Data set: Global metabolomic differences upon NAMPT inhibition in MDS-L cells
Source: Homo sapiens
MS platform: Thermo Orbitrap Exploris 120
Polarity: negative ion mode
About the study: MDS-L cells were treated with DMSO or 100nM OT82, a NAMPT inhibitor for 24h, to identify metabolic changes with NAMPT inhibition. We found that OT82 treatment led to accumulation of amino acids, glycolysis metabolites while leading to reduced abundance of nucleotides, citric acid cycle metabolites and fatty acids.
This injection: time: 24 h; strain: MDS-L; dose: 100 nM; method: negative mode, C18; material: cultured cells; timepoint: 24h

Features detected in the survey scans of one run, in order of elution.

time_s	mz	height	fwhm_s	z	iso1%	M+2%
105	303.961	9.0e4	10	-	-	-
105	125.036	3.7e4	6	-	-	-
105	110.036	3.2e4	11	-	-	-
105	370.950	3.2e4	5	-	-	-
105	137.024	3.1e4	2	-	-	-
105	174.955	1.9e5	24	-	-	-
105	310.116	1.8e5	1	-	-	-
105	296.100	1.1e5	1	-	-	-
105	286.071	1.0e5	1	-	-	-
105	318.974	5.1e4	8	-	-	-
105	304.959	3.5e4	8	-	-	-
105	288.068	2.9e4	1	-	-	-
105	177.968	3.4e5	48	-	-	-
105	220.960	2.3e5	48	-	-	-
105	273.098	1.4e5	2	-	-	-
105	375.166	1.3e5	1	-	-	-
105	222.956	9.3e4	47	-	-	-
105	176.970	8.4e4	46	-	-	-
105	160.939	5.0e4	19	-	-	-
105	145.087	4.8e4	2	-	-	-
105	163.040	4.4e4	1	-	-	-
105	288.948	3.9e4	9	-	-	-
105	143.021	3.1e4	6	-	-	-
105	117.021	3.1e4	9	-	-	-
106	85.030	2.0e5	1	-	-	-
106	135.045	1.1e5	3	-	-	-
106	151.043	6.2e4	2	-	-	-
106	207.942	5.5e4	27	-	-	-
106	179.035	4.8e4	2	-	-	-
106	271.070	4.5e4	1	-	-	-
106	140.986	3.1e4	35	-	-	-
106	513.155	6.1e4	1	-	-	-
106	176.950	7.6e4	45	-	-	-
106	289.945	4.8e4	9	-	-	-
106	206.945	4.4e4	20	-	-	-
106	185.028	4.1e4	1	-	-	-
106	189.113	3.5e4	1	-	-	-
106	283.082	3.2e4	2	-	-	-
106	194.989	3.2e4	5	-	-	-
106	140.035	3.1e4	44	-	-	-
107	151.076	8.0e4	1	-	-	-
107	200.129	5.6e4	1	-	-	-
107	503.214	5.5e4	1	-	-	-
107	311.067	4.9e4	1	-	-	-
107	151.040	4.5e4	6	-	-	-
107	118.016	3.8e4	16	-	-	-
107	389.182	1.8e5	1	-	-	-
107	207.012	1.5e5	1	-	-	-
107	187.007	1.0e5	1	-	-	-
107	238.913	3.1e4	8	-	-	-
107	161.936	2.9e4	2	-	-	-
107	255.124	1.0e5	10	-	-	-
107	217.108	1.0e5	4	-	-	-
107	183.005	8.9e4	1	-	-	-
107	182.010	8.2e4	1	-	-	-
107	171.048	8.0e4	3	-	-	-
107	256.155	7.2e4	1	-	-	-
107	429.177	4.1e4	3	-	-	-
107	443.192	4.1e4	4	-	-	-
107	397.150	3.7e4	2	-	-	-
107	367.140	3.1e4	2	-	-	-
107	401.079	4.1e5	1	1	20	-
107	415.095	4.0e5	1	1	15	-
107	159.103	3.3e5	1	-	-	-
107	287.150	2.9e5	1	-	-	-
107	183.103	1.8e5	3	-	-	-
107	157.087	1.7e5	2	-	-	-
107	74.007	1.5e5	1	-	-	-
107	165.056	1.3e5	2	-	-	-
107	433.017	1.1e5	1	-	-	-
107	365.118	1.1e5	1	-	-	-
107	231.124	1.0e5	2	-	-	-
107	391.050	8.1e4	1	-	-	-
107	418.069	7.8e4	1	-	-	-
107	399.166	7.1e4	3	-	-	-
107	271.166	5.4e4	1	-	-	-
107	457.208	5.1e4	3	-	-	-
107	355.140	5.1e4	3	-	-	-
107	383.171	5.0e4	3	-	-	-
107	100.934	4.5e4	7	-	-	-
107	411.166	4.4e4	2	-	-	-
107	193.049	4.4e4	1	-	-	-
107	425.182	4.3e4	2	-	-	-
107	191.056	4.0e4	9	-	-	-
107	237.971	3.7e4	6	-	-	-
107	455.192	3.6e4	3	-	-	-
107	147.030	3.2e4	2	-	-	-
107	207.066	3.2e4	1	-	-	-
107	459.187	2.9e4	2	-	-	-
108	173.118	3.5e5	3	-	-	-
108	403.197	2.9e5	2	-	-	-
108	196.025	5.7e4	1	-	-	-
108	397.187	5.4e4	5	-	-	-
108	487.219	4.7e4	3	-	-	-
108	195.066	4.5e4	4	-	-	-
108	293.107	4.3e4	1	-	-	-
108	459.224	3.8e4	3	-	-	-
108	381.155	3.5e4	2	-	-	-
108	275.150	2.1e5	2	-	-	-
108	573.177	1.7e5	1	1	34	-
108	122.025	8.6e4	57	-	-	-
108	287.186	5.9e4	3	-	-	-
108	441.177	5.3e4	1	-	-	-
108	441.213	4.5e4	3	-	-	-
108	483.224	4.3e4	2	-	-	-
108	237.975	4.3e4	44	-	-	-
108	209.155	4.0e4	2	-	-	-
108	285.182	3.9e4	2	-	-	-
108	473.203	3.3e4	3	-	-	-
108	239.129	1.1e5	6	-	-	-
108	211.098	9.3e4	7	-	-	-
108	101.061	7.8e4	62	-	-	-
108	99.009	6.6e4	19	-	-	-
108	262.976	5.9e4	3	-	-	-
108	413.218	5.8e4	5	-	-	-
108	218.986	5.5e4	1	-	-	-
108	281.139	5.1e4	4	-	-	-
108	443.229	5.0e4	4	-	-	-
108	531.245	4.5e4	1	-	-	-
108	311.127	4.2e4	2	-	-	-
108	471.224	3.8e4	2	-	-	-
108	487.255	3.6e4	2	-	-	-
108	257.139	3.2e5	2	1	16	-
108	236.096	2.6e5	1	-	-	-
108	227.129	2.3e5	4	-	-	-
108	374.221	2.1e5	1	-	-	-
108	273.134	1.9e5	6	-	-	-
108	269.140	1.7e5	4	-	-	-
108	319.133	1.5e5	2	-	-	-
108	323.090	1.5e5	3	-	-	-
108	247.072	1.4e5	2	-	-	-
108	234.064	1.3e5	1	-	-	-
108	283.155	1.1e5	5	-	-	-
108	236.977	1.0e5	52	-	-	-
108	381.132	9.6e4	2	-	-	-
108	231.160	7.5e4	3	-	-	-
108	376.219	7.4e4	2	-	-	-
108	483.152	7.2e4	1	-	-	-
108	277.123	7.1e4	2	-	-	-
108	384.250	7.1e4	1	-	-	-
108	401.241	6.5e4	1	-	-	-
108	205.072	5.9e4	1	-	-	-
108	359.207	5.7e4	5	-	-	-
108	369.192	5.6e4	5	-	-	-
108	427.197	5.2e4	4	-	-	-
108	217.072	4.9e4	3	-	-	-
108	427.234	4.7e4	3	-	-	-
108	383.208	4.6e4	2	-	-	-
108	411.202	4.1e4	3	-	-	-
108	367.176	4.1e4	4	-	-	-
108	293.139	3.7e4	2	-	-	-
108	350.109	3.5e4	2	-	-	-
109	497.167	3.9e5	2	1	30	-
109	301.166	2.7e5	2	-	-	-
109	355.110	1.9e5	2	-	-	-
109	519.149	1.1e5	2	-	-	-
109	201.077	1.1e5	6	-	-	-
109	285.171	1.0e5	3	-	-	-
109	398.266	6.4e4	1	-	-	-
109	357.107	6.3e4	2	-	-	-
109	193.087	5.8e4	10	-	-	-
109	337.106	5.5e4	3	-	-	-
109	457.244	4.2e4	2	-	-	-
109	501.234	4.0e4	2	-	-	-
109	455.229	3.7e4	3	-	-	-
109	485.239	3.5e4	3	-	-	-
109	429.249	3.0e4	1	-	-	-
109	249.078	3.4e5	2	-	-	-
109	345.155	3.0e5	5	1	22	-
109	287.114	2.4e5	4	1	23	-
109	245.139	2.4e5	2	-	-	-
109	268.983	1.1e5	1	-	-	-
109	289.166	1.1e5	2	-	-	-
109	312.973	9.6e4	1	-	-	-
109	297.171	8.5e4	7	-	-	-
109	347.135	7.9e4	5	-	-	-
109	333.119	6.9e4	2	-	-	-
109	301.202	6.5e4	4	-	-	-
109	333.192	6.1e4	7	-	-	-
109	569.264	5.9e4	2	-	-	-
109	258.171	5.7e4	3	-	-	-
109	511.350	5.6e4	1	-	-	-
109	511.183	5.2e4	1	-	-	-
109	277.129	3.9e4	5	-	-	-
109	273.127	3.1e5	2	-	-	-
109	487.306	1.7e5	2	1	35	32
109	279.127	1.6e5	2	-	-	-
109	162.046	1.2e5	2	-	-	-
109	301.121	1.0e5	2	-	-	-
109	180.056	8.2e4	2	-	-	-
109	163.025	8.1e4	2	-	-	-
109	231.064	5.5e4	1	-	-	-
109	207.103	5.2e4	3	-	-	-
109	281.143	5.2e4	2	-	-	-
109	600.390	4.9e4	2	-	-	-
109	397.223	4.5e4	2	-	-	-
109	217.048	4.4e4	1	-	-	-
109	227.041	3.6e4	2	-	-	-
109	353.197	3.3e4	3	-	-	-
110	358.260	3.5e5	2	1	23	-
110	115.076	3.1e5	2	-	-	-
110	259.191	6.5e4	5	-	-	-
110	245.176	5.9e4	4	-	-	-
110	219.088	5.3e4	6	-	-	-
110	339.181	4.9e4	5	-	-	-
110	256.086	4.9e4	2	-	-	-
110	373.223	4.7e4	4	-	-	-
110	325.087	4.1e4	2	-	-	-
110	96.009	4.1e4	5	-	-	-
110	390.185	3.8e4	2	-	-	-
110	247.119	3.7e4	2	-	-	-
110	168.067	3.2e4	2	-	-	-
110	285.134	3.9e5	2	1	18	-
110	175.080	2.0e5	4	-	-	-
110	262.096	1.1e5	2	-	-	-
110	448.307	8.0e4	1	-	-	-
110	211.061	7.6e4	5	-	-	-
110	207.051	7.1e4	5	-	-	-
110	289.093	3.7e4	3	-	-	-
110	129.019	3.7e4	6	-	-	-
110	145.027	3.2e4	2	-	-	-
110	303.145	1.7e5	5	-	-	-
110	271.155	1.7e5	4	-	-	-
110	249.153	1.3e5	1	-	-	-
110	389.218	1.1e5	3	-	-	-
110	303.109	9.2e4	6	-	-	-
110	209.082	6.6e4	5	-	-	-
110	213.077	6.4e4	20	-	-	-
110	325.148	6.0e4	2	-	-	-
110	573.291	5.2e4	1	-	-	-
110	263.060	4.6e4	4	-	-	-
110	385.223	4.3e4	2	-	-	-
110	241.056	3.7e4	3	-	-	-
110	362.970	3.7e5	1	-	-	-
110	87.009	2.4e5	9	-	-	-
110	365.137	2.2e5	3	1	22	36
110	389.182	1.8e5	6	-	-	-
110	289.129	1.7e5	4	-	-	-
110	375.166	1.7e5	4	-	-	-
110	157.069	1.3e5	4	-	-	-
110	273.098	1.1e5	5	-	-	-
110	303.181	9.9e4	4	-	-	-
110	363.060	9.4e4	4	-	-	-
110	379.153	9.0e4	4	-	-	-
110	181.087	6.7e4	10	-	-	-
110	313.148	6.0e4	2	-	-	-
110	259.082	4.6e4	3	-	-	-
110	406.172	3.4e4	2	-	-	-
111	317.124	4.0e5	3	1	16	-
111	257.103	3.6e5	4	1	12	-
111	343.176	1.4e5	6	-	-	-
111	363.166	1.4e5	2	-	-	-
111	332.143	1.1e5	4	-	-	-
111	356.016	1.0e5	4	-	-	-
111	321.111	9.9e4	3	-	-	-
111	283.110	9.6e4	1	-	-	-
111	160.038	7.3e4	29	-	-	-
111	197.118	6.9e4	5	-	-	-
111	427.219	6.9e4	2	-	-	-
111	392.156	6.8e4	2	-	-	-
111	349.106	6.6e4	5	-	-	-
111	235.101	5.1e4	2	-	-	-
111	311.186	4.6e4	4	-	-	-
111	261.098	3.8e4	3	-	-	-
111	185.082	3.0e5	5	-	-	-
111	353.032	2.9e5	4	1	14	44
111	241.108	1.9e5	5	-	-	-
111	303.051	1.8e5	2	-	-	-
111	307.095	1.4e5	3	-	-	-
111	319.140	1.3e5	5	-	-	-
111	329.124	1.3e5	8	-	-	-
111	377.182	1.2e5	3	-	-	-
111	93.001	1.1e5	6	-	-	-
111	587.307	9.2e4	2	-	-	-
111	227.092	9.0e4	9	-	-	-
111	122.025	8.2e4	2	-	-	-
111	254.176	8.0e4	2	-	-	-
111	305.124	7.9e4	4	-	-	-
111	319.176	7.8e4	5	-	-	-
111	297.098	7.4e4	2	-	-	-
111	394.976	6.5e4	2	-	-	-
111	282.083	5.0e4	4	-	-	-
111	295.155	4.7e4	4	-	-	-
111	116.072	4.5e4	14	-	-	-
111	309.111	3.9e4	3	-	-	-
111	300.043	3.2e5	4	1	13	-
111	301.041	1.8e5	4	-	-	-
111	175.062	1.7e5	2	-	-	-
111	423.179	1.5e5	2	-	-	-
111	403.234	1.4e5	2	-	-	-
111	353.137	1.2e5	2	-	-	-
111	359.135	1.1e5	4	-	-	-
111	255.160	1.0e5	8	-	-	-
111	267.160	9.5e4	2	-	-	-
111	381.047	9.0e4	3	-	-	-
111	269.103	8.3e4	6	-	-	-
111	433.208	7.8e4	9	-	-	-
111	391.197	7.0e4	11	-	-	-
111	377.076	6.6e4	4	-	-	-
111	251.129	6.0e4	4	-	-	-
111	355.213	5.6e4	4	-	-	-
111	263.129	5.1e4	2	-	-	-
111	291.145	5.0e4	4	-	-	-
111	171.139	3.8e4	7	-	-	-
111	482.261	3.3e5	2	1	24	-
111	387.202	3.2e5	2	-	-	-
111	324.179	2.7e5	2	-	-	-
111	267.073	2.5e5	5	-	-	-
111	297.134	2.3e5	5	-	-	-
111	201.113	1.7e5	2	-	-	-
111	278.153	1.5e5	2	-	-	-
111	264.158	1.3e5	2	-	-	-
111	273.171	1.3e5	4	-	-	-
111	300.135	1.1e5	2	-	-	-
111	302.132	1.1e5	2	-	-	-
111	315.137	9.4e4	2	-	-	-
111	389.145	9.1e4	5	-	-	-
111	195.103	8.7e4	4	-	-	-
111	222.067	8.3e4	5	-	-	-
111	265.142	8.1e4	1	-	-	-
111	225.150	8.0e4	4	-	-	-
111	315.109	7.9e4	5	-	-	-
111	194.989	6.8e4	8	-	-	-
111	493.230	6.5e4	1	-	-	-
111	450.198	6.0e4	2	-	-	-
111	191.056	5.8e4	3	-	-	-
111	171.028	5.6e4	11	-	-	-
111	118.016	4.9e4	2	-	-	-
111	425.176	4.6e4	2	-	-	-
111	176.970	4.4e4	4	-	-	-
111	313.202	4.2e4	3	-	-	-
112	101.024	3.0e5	61	-	-	-
112	339.003	2.7e5	6	1	22	-
112	259.155	2.6e5	3	-	-	-
112	209.155	1.9e5	2	-	-	-
112	278.051	1.8e5	6	-	-	-
112	377.022	1.7e5	4	-	-	-
112	333.156	1.6e5	6	-	-	-
112	329.197	1.5e5	2	-	-	-
112	327.164	1.5e5	2	-	-	-
112	113.024	1.4e5	16	-	-	-
112	429.213	1.0e5	12	-	-	-
112	459.260	9.3e4	1	-	-	-
112	293.080	8.3e4	3	-	-	-
112	163.076	8.0e4	3	-	-	-
112	199.098	7.7e4	12	-	-	-
112	437.158	6.3e4	3	-	-	-
112	367.153	6.2e4	4	-	-	-
112	572.211	6.0e4	1	-	-	-
112	223.101	5.8e4	5	-	-	-
112	380.051	5.5e4	4	-	-	-
112	351.122	5.1e4	6	-	-	-
112	223.134	4.4e4	4	-	-	-
112	212.093	4.4e4	2	-	-	-
112	76.969	4.4e4	4	-	-	-
112	294.083	4.0e4	1	-	-	-
112	223.098	3.8e4	2	-	-	-
112	241.145	3.3e5	2	-	-	-
112	343.140	2.5e5	5	1	29	-
112	89.024	1.7e5	25	-	-	-
112	601.323	1.7e5	2	-	-	-
112	155.071	1.6e5	8	-	-	-
112	279.048	1.3e5	5	-	-	-
112	281.088	1.3e5	6	-	-	-
112	300.048	1.2e5	5	1	34	-
112	361.150	1.2e5	5	-	-	-
112	113.061	9.1e4	8	-	-	-
112	487.255	8.3e4	2	-	-	-
112	367.032	8.0e4	4	-	-	-
112	197.082	7.7e4	3	-	-	-
112	375.130	7.1e4	4	-	-	-
112	272.122	7.0e4	4	-	-	-
112	333.111	7.0e4	3	-	-	-
112	339.163	6.5e4	3	-	-	-
112	97.030	6.1e4	5	-	-	-
112	401.145	5.8e4	3	-	-	-
112	311.113	5.6e4	2	-	-	-
112	143.108	5.4e4	2	-	-	-
112	271.082	4.9e4	4	-	-	-
112	84.991	4.7e4	2	-	-	-
112	211.929	4.7e4	2	-	-	-
112	381.102	4.5e4	3	-	-	-
112	161.046	3.1e5	17	-	-	-
112	199.134	3.0e5	5	-	-	-
112	357.155	2.2e5	7	1	24	-
112	345.050	2.1e5	9	1	18	-
112	331.176	1.5e5	7	-	-	-
112	320.190	1.5e5	1	-	-	-
112	445.245	1.3e5	3	-	-	-
112	307.065	1.1e5	6	-	-	-
112	379.116	1.0e5	3	-	-	-
112	355.018	9.1e4	5	-	-	-
112	343.125	9.1e4	5	-	-	-
112	445.208	8.8e4	11	-	-	-
112	142.975	7.1e4	13	-	-	-
112	167.071	6.3e4	9	-	-	-
112	437.195	5.2e4	3	-	-	-
112	388.206	5.2e4	4	-	-	-
112	249.113	5.0e4	1	-	-	-
112	423.143	5.0e4	4	-	-	-
